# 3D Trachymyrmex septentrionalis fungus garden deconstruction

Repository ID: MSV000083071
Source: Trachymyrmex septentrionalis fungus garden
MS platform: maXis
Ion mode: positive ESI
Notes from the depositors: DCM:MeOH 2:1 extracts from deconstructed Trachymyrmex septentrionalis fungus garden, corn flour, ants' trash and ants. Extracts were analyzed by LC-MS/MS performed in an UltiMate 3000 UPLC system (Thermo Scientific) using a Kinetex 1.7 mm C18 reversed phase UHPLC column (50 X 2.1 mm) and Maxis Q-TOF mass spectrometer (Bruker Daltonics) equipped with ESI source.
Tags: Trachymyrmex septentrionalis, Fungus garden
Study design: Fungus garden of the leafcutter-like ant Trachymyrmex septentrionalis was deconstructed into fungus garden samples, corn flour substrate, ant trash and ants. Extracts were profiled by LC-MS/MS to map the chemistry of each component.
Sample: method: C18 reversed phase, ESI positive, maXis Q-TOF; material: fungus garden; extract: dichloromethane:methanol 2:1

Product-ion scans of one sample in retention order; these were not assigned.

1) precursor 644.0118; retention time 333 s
<331.1871, 100.0>
<335.2185, 89.9>
<332.1895, 26.1>
<336.2207, 12.9>
<230.1002, 5.2>
<333.1937, 5.1>

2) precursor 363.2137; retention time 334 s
<363.2122, 100.0>
<313.1750, 21.3>
<202.1083, 13.1>
<145.0516, 10.1>
<345.1987, 9.4>
<123.1203, 6.6>
<327.2105, 5.2>
<177.1272, 5.1>
<235.1347, 5.0>
<140.1441, 4.8>
<186.1259, 4.5>
<133.0208, 4.2>
<261.9874, 4.2>
<207.0765, 4.1>
<177.0813, 4.0>
<322.2306, 3.9>
<159.1003, 3.9>
<197.1337, 3.9>
<120.0569, 3.8>
<215.0525, 3.6>
<292.1602, 3.6>
<302.1931, 3.6>
<303.1796, 3.6>
<333.2484, 3.4>

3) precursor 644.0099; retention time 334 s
<331.1867, 100.0>
<335.2187, 49.2>
<332.1895, 31.9>
<333.2020, 28.6>
<336.2238, 10.4>
<334.2048, 9.4>

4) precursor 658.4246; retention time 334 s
<230.0954, 100.0>
<186.1066, 49.2>
<331.1869, 37.7>
<578.4124, 17.6>
<185.0992, 16.2>
<614.4383, 10.5>
<127.0340, 9.8>
<232.0929, 8.8>
<580.4141, 6.8>
<333.2014, 6.6>
<332.1986, 6.0>
<579.4119, 5.5>
<187.1042, 5.4>
<231.0941, 5.2>
<473.1870, 4.6>
<520.3358, 4.6>

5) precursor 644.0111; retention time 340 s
<333.2021, 100.0>
<334.2060, 22.8>
<335.2169, 21.1>
<331.1871, 12.2>
<334.2714, 7.9>
<644.0107, 7.3>
<336.2240, 4.1>

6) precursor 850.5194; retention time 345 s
<542.3208, 100.0>
<483.2475, 84.8>
<146.9826, 37.3>
<543.3239, 29.5>
<484.2494, 21.4>
<337.2719, 18.5>
<359.2563, 6.8>
<544.3278, 4.5>

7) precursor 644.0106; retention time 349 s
<333.2030, 100.0>
<203.0812, 28.5>
<335.2189, 26.2>
<334.2034, 17.4>
<644.0195, 14.8>
<332.1935, 5.7>
<312.0228, 5.5>
<331.1943, 5.3>
<336.2195, 4.3>
<348.2335, 4.3>
<157.0810, 4.1>

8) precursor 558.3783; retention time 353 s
<558.3773, 100.0>
<168.0633, 11.7>
<170.0753, 6.4>
<169.0663, 3.9>
<498.3464, 3.7>
<303.2026, 3.1>
<143.0757, 3.0>
<233.1350, 2.9>
<384.2890, 2.5>
<286.1715, 2.4>
<202.1077, 2.4>
<223.1913, 2.4>
<272.1696, 2.3>
<455.1859, 2.3>
<184.1260, 2.2>
<248.1180, 2.2>
<331.2386, 2.1>
<128.0696, 2.0>
<475.2055, 2.0>
<234.1483, 1.9>
<257.1452, 1.9>
<298.1559, 1.9>
<511.3601, 1.9>
<109.0689, 1.9>
<246.9973, 1.9>
<477.2647, 1.9>
<498.3985, 1.9>
<196.1056, 1.8>
<136.0638, 1.8>
<249.1619, 1.8>
<173.0899, 1.8>
<411.2822, 1.8>
<249.0708, 1.8>
<138.0579, 1.7>
<183.1162, 1.7>
<237.1657, 1.7>

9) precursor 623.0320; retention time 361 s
<623.0308, 100.0>
<540.0056, 98.9>
<477.9883, 39.6>
<558.0160, 30.7>
<475.9931, 20.1>
<393.9702, 19.5>
<455.9868, 19.2>
<413.9755, 15.4>
<415.9726, 12.4>
<541.0077, 11.5>
<331.9536, 10.0>
<351.9610, 8.8>
<457.9825, 6.9>
<289.9420, 5.9>
<478.9886, 4.3>
<559.0199, 4.1>
<395.9662, 4.0>

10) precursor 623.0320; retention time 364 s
<623.0316, 100.0>
<540.0056, 98.0>
<477.9898, 39.1>
<558.0172, 32.8>
<475.9940, 24.1>
<393.9707, 20.7>
<455.9867, 19.3>
<415.9707, 14.6>
<413.9751, 13.7>
<541.0074, 12.1>
<331.9525, 11.5>
<351.9588, 7.2>
<289.9432, 5.6>
<457.9836, 5.5>
<559.0195, 4.7>
<353.9543, 4.6>
<287.9487, 4.2>

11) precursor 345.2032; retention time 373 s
<345.2031, 100.0>
<202.1112, 12.2>
<102.0927, 9.3>
<145.0507, 8.1>
<185.1318, 7.5>
<324.2300, 6.8>
<273.1055, 5.8>
<146.0547, 5.5>
<109.1012, 5.5>
<326.3050, 5.3>
<163.0711, 5.2>
<311.2844, 5.2>
<281.9984, 5.0>
<137.0603, 4.6>
<125.0979, 4.5>
<227.2081, 4.3>
<127.0364, 4.2>
<244.0683, 4.2>
<291.0513, 4.2>
<140.1448, 4.1>
<229.0802, 4.1>
<302.1980, 4.1>
<192.0359, 3.9>
<123.1196, 3.8>
<199.1450, 3.7>
<203.0558, 3.7>
<204.1087, 3.7>
<187.0011, 3.6>
<202.1653, 3.6>
<195.1413, 3.5>

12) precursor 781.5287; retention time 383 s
<184.0740, 100.0>
<781.5269, 83.0>
